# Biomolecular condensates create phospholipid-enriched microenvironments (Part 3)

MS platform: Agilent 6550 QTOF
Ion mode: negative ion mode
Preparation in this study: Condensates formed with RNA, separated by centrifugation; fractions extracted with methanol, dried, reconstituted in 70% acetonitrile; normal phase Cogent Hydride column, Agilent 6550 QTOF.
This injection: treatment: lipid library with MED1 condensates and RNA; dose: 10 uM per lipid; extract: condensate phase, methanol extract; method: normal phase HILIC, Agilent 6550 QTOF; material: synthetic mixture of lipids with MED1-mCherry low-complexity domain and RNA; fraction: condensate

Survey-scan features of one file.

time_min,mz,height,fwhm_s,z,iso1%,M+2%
8.35,344.040,4.7e4,76,1,23,-
8.36,379.252,4.9e4,78,-,-,-
8.38,190.036,1.1e6,7,1,7,2
8.41,511.819,1.1e5,16,2,57,-
8.43,117.020,1.2e5,21,-,-,-
8.45,288.003,5.8e4,9,1,22,-
8.46,389.051,2.4e6,13,1,12,6
8.46,370.055,5.9e4,11,-,-,-
8.46,467.027,5.1e4,11,1,24,23
8.48,792.576,3.1e5,14,1,45,12
8.50,830.521,1.2e5,10,1,44,17
8.53,194.927,2.1e5,9,-,-,-
8.53,176.935,1.8e5,13,-,-,-
8.55,96.961,3.5e6,13,-,-,-
8.55,174.938,2.3e6,13,-,-,-
8.55,252.915,2.1e5,14,-,-,-
8.55,98.957,1.4e5,13,-,-,-
8.55,175.938,1.3e5,13,-,-,-
8.55,270.926,6.7e4,14,1,13,21
8.56,232.925,4.2e5,58,-,-,-
8.56,329.029,1.0e5,8,1,14,24
8.56,178.072,9.2e4,16,-,-,-
8.56,246.940,7.9e4,48,-,-,-
8.58,116.928,8.7e4,66,-,-,-
8.58,130.945,7.0e4,93,-,-,-
8.58,417.076,6.4e4,17,-,-,-
8.58,100.934,4.7e4,85,-,-,-
8.60,360.035,2.4e5,5,1,13,-
8.60,115.921,1.1e5,86,-,-,-
8.60,231.062,5.9e4,10,1,14,-
8.61,718.397,2.0e5,7,1,35,12
8.61,455.757,9.5e4,7,2,51,-
8.63,241.144,1.2e5,78,-,-,-
8.63,61.988,5.4e4,12,-,-,-
8.64,255.233,2.5e5,236,1,17,-
8.64,283.264,2.5e5,239,1,19,3
8.64,239.129,1.2e5,12,1,16,-
8.64,185.082,8.9e4,57,1,12,-
8.64,227.202,7.3e4,230,1,20,-
8.64,277.181,6.0e4,70,1,21,-
8.64,269.248,5.3e4,225,1,19,-
8.64,99.009,5.2e4,88,-,-,-
8.64,251.129,4.7e4,82,1,18,-
8.66,223.134,5.1e5,13,1,15,-
8.66,193.087,5.5e4,64,1,16,-
8.70,262.069,4.5e6,9,1,8,2
8.70,218.079,1.8e5,10,1,10,-
8.81,1033.988,4.1e5,367,1,21,-
8.86,132.031,9.6e5,14,1,5,1
8.86,88.040,6.2e4,14,-,-,-
8.91,680.452,5.4e6,24,1,35,8
8.91,1301.887,1.7e5,21,1,73,30
8.91,683.452,8.7e4,22,-,-,-
8.94,203.068,1.6e5,19,1,10,-
8.96,233.155,4.6e5,27,1,17,2
8.98,223.134,6.0e5,19,1,15,-
8.98,568.325,7.8e4,10,1,28,-
8.98,193.087,6.3e4,31,1,17,-
8.98,251.129,5.2e4,30,1,18,-
8.99,59.014,1.8e6,230,-,-,-
8.99,255.233,2.7e5,30,1,19,-
8.99,283.264,2.7e5,31,1,20,3
8.99,293.176,2.0e5,26,1,17,-
8.99,239.129,1.3e5,10,1,15,-
8.99,185.082,1.2e5,19,1,11,-
8.99,323.187,9.7e4,28,1,24,-
8.99,227.202,8.6e4,29,1,17,-
8.99,131.035,7.7e4,10,-,-,-
8.99,277.181,7.3e4,27,1,20,-
8.99,99.009,6.1e4,29,-,-,-
8.99,269.248,5.6e4,31,1,21,-
8.99,241.217,5.0e4,30,1,16,-
8.99,199.171,4.9e4,29,-,-,-
8.99,171.139,4.7e4,30,-,-,-
8.99,118.051,4.7e4,9,-,-,-
9.01,309.171,4.4e5,27,-,-,-
9.01,241.144,1.4e5,27,1,16,-
9.01,718.397,8.0e4,15,1,35,11
9.01,61.988,7.0e4,10,-,-,-
9.01,379.252,6.2e4,25,1,25,13
9.01,352.063,6.0e4,8,1,20,16
9.01,351.220,5.1e4,24,-,-,-
9.03,455.757,6.5e4,16,2,49,-
9.03,88.988,6.1e4,25,-,-,-
9.03,145.050,5.7e4,10,-,-,-
9.03,144.992,5.5e4,24,-,-,-
9.03,68.996,5.4e4,25,-,-,-
9.03,100.934,5.4e4,24,-,-,-
9.03,132.924,4.9e4,23,-,-,-
9.04,319.115,7.3e5,27,1,13,3
9.04,248.973,4.8e5,73,1,3,-
9.04,115.921,1.3e5,23,-,-,-
9.04,130.945,9.1e4,23,-,-,-
9.06,352.997,1.4e5,13,1,22,53
9.06,794.434,9.9e4,9,2,92,-
9.06,190.035,5.4e4,23,-,-,-
9.06,356.995,5.2e4,13,-,-,-
9.07,417.074,5.1e4,19,1,24,-
9.09,483.717,2.7e5,10,2,50,-
9.09,484.716,1.5e5,10,2,48,-
9.09,968.439,1.3e5,10,1,49,49
9.11,360.035,1.4e5,12,-,-,-
9.12,174.938,1.4e6,13,-,-,-
9.12,347.004,7.5e5,11,1,16,42
9.12,389.050,2.5e5,11,-,-,-
9.12,172.999,1.3e5,12,2,15,-
9.12,176.935,1.2e5,13,-,-,-
9.12,175.938,8.2e4,13,-,-,-
9.12,350.998,4.8e4,12,-,-,-
9.14,96.961,2.0e6,13,-,-,-
9.14,389.006,9.4e4,13,1,18,46
9.14,98.957,8.7e4,14,-,-,-
9.14,326.030,5.8e4,22,-,-,-
9.14,368.989,5.5e4,10,-,-,-
9.16,335.048,4.7e5,14,1,12,-
9.16,315.042,4.5e5,16,1,13,4
9.16,155.002,2.4e5,30,-,-,-
9.16,173.997,5.3e4,11,2,18,-
9.17,252.915,1.7e5,12,-,-,-
9.17,343.995,1.6e5,17,1,18,-
9.17,252.015,6.1e4,18,-,-,-
9.19,291.084,5.0e6,21,1,10,2
9.19,340.001,1.8e5,14,1,28,-
9.19,172.958,1.8e5,26,-,-,-
9.19,194.906,1.3e5,15,-,-,-
9.19,292.946,1.2e5,19,-,-,-
9.19,116.928,1.1e5,21,-,-,-
9.19,373.009,8.0e4,15,1,19,-
9.19,270.925,5.4e4,10,-,-,-
9.19,241.109,4.6e4,28,-,-,-
9.21,232.925,4.8e5,19,-,-,-
9.21,310.902,1.8e5,12,-,-,-
9.21,246.940,1.0e5,19,-,-,-
9.21,170.082,9.9e4,21,-,-,-
9.21,243.088,9.7e4,8,1,13,-
9.21,157.062,9.0e4,11,1,8,-
9.21,310.174,8.4e4,28,-,-,-
9.21,233.925,8.4e4,19,-,-,-
9.21,234.922,7.6e4,19,-,-,-
9.21,405.158,5.0e4,23,1,29,-
9.21,344.040,4.9e4,17,1,38,-
9.21,293.891,4.6e4,13,-,-,-
9.22,292.892,2.3e5,13,-,-,-
9.22,596.356,7.1e4,10,1,33,-
9.22,370.869,5.6e4,9,1,24,22
9.24,330.094,1.1e5,10,-,-,-
9.26,403.066,2.0e5,6,1,15,-
9.26,403.021,6.1e4,5,-,-,-
9.27,427.654,5.2e4,7,-,-,-
9.29,104.035,5.5e4,10,-,-,-
9.29,399.694,4.7e4,7,-,-,-
9.31,289.115,6.7e4,13,-,-,-
9.36,661.358,7.1e4,20,2,72,-
9.37,305.101,1.9e7,31,1,14,2
9.37,917.018,5.5e4,15,-,-,-
9.39,916.014,1.0e5,16,2,95,-
9.41,814.411,3.5e5,15,1,41,11
9.41,191.020,1.1e5,10,-,-,-
9.42,568.326,5.5e6,18,1,27,5
9.42,1077.638,4.1e5,14,1,55,18
9.42,1170.670,1.2e5,11,2,127,-
9.42,494.288,5.9e4,19,-,-,-
9.42,1425.325,5.5e4,9,2,153,-
9.54,639.344,7.5e4,11,2,65,-
9.54,770.384,5.2e4,13,-,-,-
9.54,894.001,4.6e4,11,2,98,-
9.55,384.689,7.3e4,10,2,42,-
9.57,117.020,4.6e4,39,-,-,-
9.59,261.074,3.2e6,16,1,13,2
9.59,654.350,6.7e4,10,2,68,-
9.59,406.702,5.7e4,12,2,47,-
9.60,100.934,4.8e4,34,-,-,-
9.62,171.067,1.6e5,36,-,-,-
9.62,399.695,1.4e5,11,2,37,-
9.62,115.921,1.1e5,34,-,-,-
9.62,130.944,7.6e4,34,-,-,-
9.64,273.073,1.6e5,51,1,13,-
9.64,611.205,1.5e5,12,1,25,-
9.64,383.076,1.4e5,11,1,19,-
9.64,116.928,7.2e4,12,-,-,-
9.65,232.925,2.6e5,12,-,-,-
9.65,403.065,2.1e5,11,1,14,-
9.65,405.024,2.1e5,20,1,26,-
9.65,292.892,7.4e4,10,-,-,-
9.65,246.940,6.3e4,12,-,-,-
9.65,680.450,6.1e4,16,-,-,-
9.65,310.902,5.8e4,9,-,-,-
9.65,292.945,5.1e4,13,-,-,-
9.65,327.081,4.8e4,10,-,-,-
9.67,96.960,2.2e5,12,-,-,-
9.67,194.906,6.9e4,10,-,-,-
9.67,145.039,5.5e4,10,-,-,-
9.69,291.086,5.7e6,9,1,10,-
9.69,174.938,2.0e5,11,-,-,-
9.69,172.958,1.2e5,37,-,-,-
9.69,335.046,6.7e4,14,-,-,-
9.70,315.041,8.4e4,17,-,-,-
9.70,203.067,5.0e4,20,-,-,-
9.72,399.202,5.5e4,7,-,-,-
9.72,799.410,5.0e4,8,-,-,-
9.75,388.066,2.4e5,9,-,-,-
9.75,603.187,1.2e5,7,-,-,-
9.75,368.076,9.1e4,11,-,-,-
9.75,312.081,5.6e4,11,-,-,-
9.77,290.101,1.8e7,12,-,-,-
9.77,581.206,3.1e5,8,1,23,-
9.77,390.025,1.3e5,9,-,-,-
9.77,246.110,6.8e4,10,-,-,-
9.82,215.068,1.1e6,10,1,9,-
9.82,314.994,5.1e4,10,-,-,-
9.84,785.431,1.6e5,8,-,-,-
9.84,392.212,1.3e5,9,-,-,-
9.85,710.399,1.6e5,8,1,34,-
9.87,639.878,9.8e4,9,-,-,-
9.89,602.363,6.8e4,8,2,71,-
9.89,887.545,5.6e4,9,-,-,-
9.90,569.354,6.0e4,9,1,29,-
9.94,400.703,4.7e4,11,2,41,-
9.95,307.081,1.2e6,11,1,12,3
9.95,233.079,5.6e4,12,-,-,-
9.95,157.098,5.1e4,13,-,-,-
9.95,647.377,4.7e4,16,2,75,-
9.97,405.070,9.7e4,11,-,-,-
9.97,800.431,7.7e4,19,1,40,-
9.98,319.115,1.8e5,16,1,15,-
10.02,292.892,5.1e4,10,-,-,-
10.13,554.347,5.0e6,14,1,27,5
10.13,1049.679,4.0e5,11,1,55,18
10.13,480.309,6.5e4,26,-,-,-
10.18,1135.705,2.2e5,10,2,121,-
10.18,1383.370,7.7e4,10,2,148,-
10.20,888.039,4.7e5,12,2,96,-
10.23,640.372,9.5e5,12,2,59,-
10.23,1281.747,4.8e4,11,1,65,-
10.25,392.705,1.4e6,14,2,35,-
10.28,786.417,7.5e5,14,1,39,9
10.30,313.056,9.1e4,16,-,-,-
10.32,1078.507,2.3e5,17,1,50,16
10.38,391.009,1.4e5,12,1,23,-
10.38,115.921,6.0e4,9,-,-,-
10.40,351.050,1.3e5,15,-,-,-
10.40,389.050,1.1e5,12,-,-,-
10.40,369.060,1.0e5,14,-,-,-
10.43,123.044,4.9e4,15,-,-,-
10.46,606.152,4.7e4,8,-,-,-
10.51,329.031,1.6e5,12,-,-,-
10.55,951.158,8.0e4,8,-,-,-
10.55,164.012,7.7e4,13,-,-,-
10.56,913.213,5.4e5,10,1,34,10
10.56,621.121,3.0e5,12,1,22,-
10.65,972.260,7.4e4,6,-,-,-
10.73,605.157,3.7e5,8,1,24,-
10.73,313.065,5.7e4,7,-,-,-
10.75,247.094,1.8e5,32,-,-,-
10.78,291.087,2.5e7,432,1,32,6
10.81,145.039,5.8e5,10,-,-,-
10.81,123.044,1.3e5,9,-,-,-
10.81,145.541,8.1e4,9,-,-,-
10.88,318.858,5.1e4,6,-,-,-
10.93,233.079,5.0e5,6,1,10,-
10.93,215.068,4.1e5,6,-,-,-
10.93,329.030,1.4e5,6,-,-,-
10.94,313.065,5.3e4,163,-,-,-
10.99,122.970,2.3e6,26,-,-,-
10.99,124.967,7.6e4,26,-,-,-
11.01,123.969,1.1e5,24,-,-,-
11.01,262.910,4.6e4,17,-,-,-
11.03,320.881,7.3e4,17,-,-,-
11.04,98.972,1.6e5,41,-,-,-
11.06,100.968,7.3e4,30,-,-,-
11.11,240.908,7.5e4,24,-,-,-
11.11,176.949,5.9e4,63,-,-,-
11.14,180.941,2.0e5,26,-,-,-
11.14,286.911,4.8e4,28,-,-,-
11.21,178.945,6.8e4,42,-,-,-
11.22,284.915,1.0e5,32,-,-,-
11.29,442.221,1.0e5,10,-,-,-
11.39,144.975,4.9e4,53,-,-,-
11.47,248.973,1.7e5,408,-,-,-
11.57,291.153,1.4e6,24,-,-,-
11.62,606.158,4.7e4,156,-,-,-
11.64,389.051,5.9e4,63,-,-,-
11.66,204.942,6.0e4,50,-,-,-
11.66,283.264,5.2e4,307,-,-,-
11.67,255.233,5.5e4,310,-,-,-
11.76,428.169,2.6e5,11,1,18,-
11.76,952.329,7.0e4,11,1,38,-
11.76,201.950,4.8e4,96,-,-,-
11.79,202.946,2.4e5,92,-,-,-
11.82,216.962,4.7e4,93,-,-,-
12.07,175.073,2.5e5,10,-,-,-
12.07,157.062,8.2e4,11,-,-,-
12.25,391.009,1.1e5,221,-,-,-
12.70,289.278,4.6e4,12,-,-,-
13.41,351.050,1.6e5,305,-,-,-
13.47,369.061,1.4e5,290,-,-,-
13.47,289.283,5.3e4,29,-,-,-
13.79,473.034,6.1e4,269,-,-,-
13.82,289.278,5.5e4,7,-,-,-
14.10,289.271,5.1e4,8,-,-,-
14.81,316.117,6.9e4,12,-,-,-
14.83,289.274,5.2e4,8,-,-,-
15.11,389.051,7.1e4,265,-,-,-
15.20,289.275,5.4e4,12,-,-,-
16.04,315.042,2.6e5,271,-,-,-
16.19,194.906,5.6e4,264,-,-,-
16.59,289.280,5.5e4,11,-,-,-
16.64,380.906,4.7e4,134,-,-,-
16.72,336.899,6.0e4,189,-,-,-
16.78,289.272,5.1e4,8,-,-,-
16.90,350.914,5.3e4,135,-,-,-
16.92,289.279,4.6e4,12,-,-,-
16.93,273.073,9.3e4,357,-,-,-
16.98,262.069,5.3e4,333,-,-,-
17.13,307.103,1.2e5,196,-,-,-
17.20,305.100,6.0e6,157,1,11,-
17.21,290.100,1.5e5,42,-,-,-
17.33,342.000,3.2e5,22,-,-,-
17.35,343.996,5.6e6,22,1,12,2
17.38,319.115,1.5e5,31,-,-,-
17.43,171.067,2.1e5,31,1,10,-
17.46,208.935,4.9e4,17,-,-,-
17.51,483.136,8.8e4,15,1,28,15
17.53,117.019,2.3e5,19,1,5,-
17.54,61.988,6.2e4,24,-,-,-
18.01,357.029,7.3e4,109,-,-,-
18.04,335.047,1.3e5,185,-,-,-
18.11,223.020,3.7e5,72,-,-,-
18.12,141.018,5.0e6,91,1,4,-
18.12,305.023,2.5e5,62,1,10,-
18.14,387.026,9.8e4,52,1,14,-
18.16,239.129,5.5e4,122,-,-,-
18.44,123.012,4.7e4,149,-,-,-
18.80,117.020,2.4e5,28,1,6,-
18.80,154.949,9.1e4,142,-,-,-
18.80,61.988,6.4e4,31,-,-,-
18.82,200.990,8.3e4,128,-,-,-
18.82,103.004,5.1e4,27,-,-,-
18.84,174.956,5.4e4,127,-,-,-
18.85,186.974,3.7e5,128,-,-,-
18.87,208.935,5.9e4,21,-,-,-
18.88,172.958,4.9e5,139,-,-,-
18.88,483.136,1.1e5,24,1,28,14
18.90,94.981,2.4e5,151,-,-,-
18.90,232.979,4.8e4,118,-,-,-
18.90,76.970,4.6e4,145,-,-,-
18.93,169.018,8.9e4,470,1,11,-
18.93,185.082,7.8e4,52,1,14,-
18.95,173.958,5.0e4,137,-,-,-
18.97,108.996,1.9e5,144,-,-,-
18.98,171.067,2.5e5,42,-,-,-
19.07,405.159,4.6e4,43,-,-,-
19.08,313.065,2.7e5,189,-,-,-
19.08,327.081,5.9e4,180,-,-,-
19.10,319.115,2.2e5,65,1,14,-
19.13,155.002,3.2e5,605,-,-,-
19.15,315.042,3.4e5,338,-,-,-
19.36,145.039,2.5e5,162,-,-,-
19.43,123.044,5.1e4,155,-,-,-
19.83,262.068,4.9e4,165,-,-,-
20.11,291.086,2.0e7,216,-,-,-
20.19,292.088,2.6e6,200,-,-,-
20.19,291.153,1.3e6,153,-,-,-
20.31,293.089,4.7e5,204,-,-,-
20.80,247.094,6.7e4,204,-,-,-
21.96,343.996,1.4e6,183,-,-,-
22.04,344.998,1.9e5,187,-,-,-
22.09,342.000,8.9e4,188,-,-,-
22.79,259.921,4.6e4,211,-,-,-
22.82,381.906,1.0e5,158,-,-,-
22.82,335.902,8.3e4,206,-,-,-
22.84,349.918,9.3e4,188,-,-,-
22.84,276.932,5.3e4,226,-,-,-
22.85,292.892,1.0e5,240,-,-,-
22.85,338.897,5.6e4,208,-,-,-
22.87,272.937,1.5e5,222,-,-,-
22.87,439.876,6.1e4,140,-,-,-
22.89,352.912,6.5e4,189,-,-,-
22.90,364.930,8.6e4,194,1,26,-
22.92,350.915,3.9e5,195,-,-,-
22.92,310.902,7.1e4,241,-,-,-
22.94,588.854,8.3e4,120,-,-,-
22.94,382.904,7.2e4,142,1,22,-
22.95,380.906,3.7e5,154,-,-,-
22.95,336.899,3.5e5,210,1,24,-
22.95,484.880,2.2e5,125,1,39,24
22.95,379.909,1.7e5,153,-,-,-
22.95,246.940,1.1e5,240,-,-,-
22.95,257.925,5.7e4,215,-,-,-
22.97,394.922,1.6e5,135,1,28,18
22.97,483.883,1.4e5,121,-,-,-
22.97,351.914,9.1e4,187,-,-,-
22.97,393.925,7.3e4,121,-,-,-
22.99,440.873,1.2e5,157,-,-,-
22.99,587.856,6.9e4,114,-,-,-
23.04,232.925,2.3e5,250,-,-,-
23.04,258.921,2.1e5,228,-,-,-
23.04,498.895,5.1e4,108,-,-,-
23.05,302.929,6.5e4,157,-,-,-
23.09,316.944,5.0e4,149,-,-,-
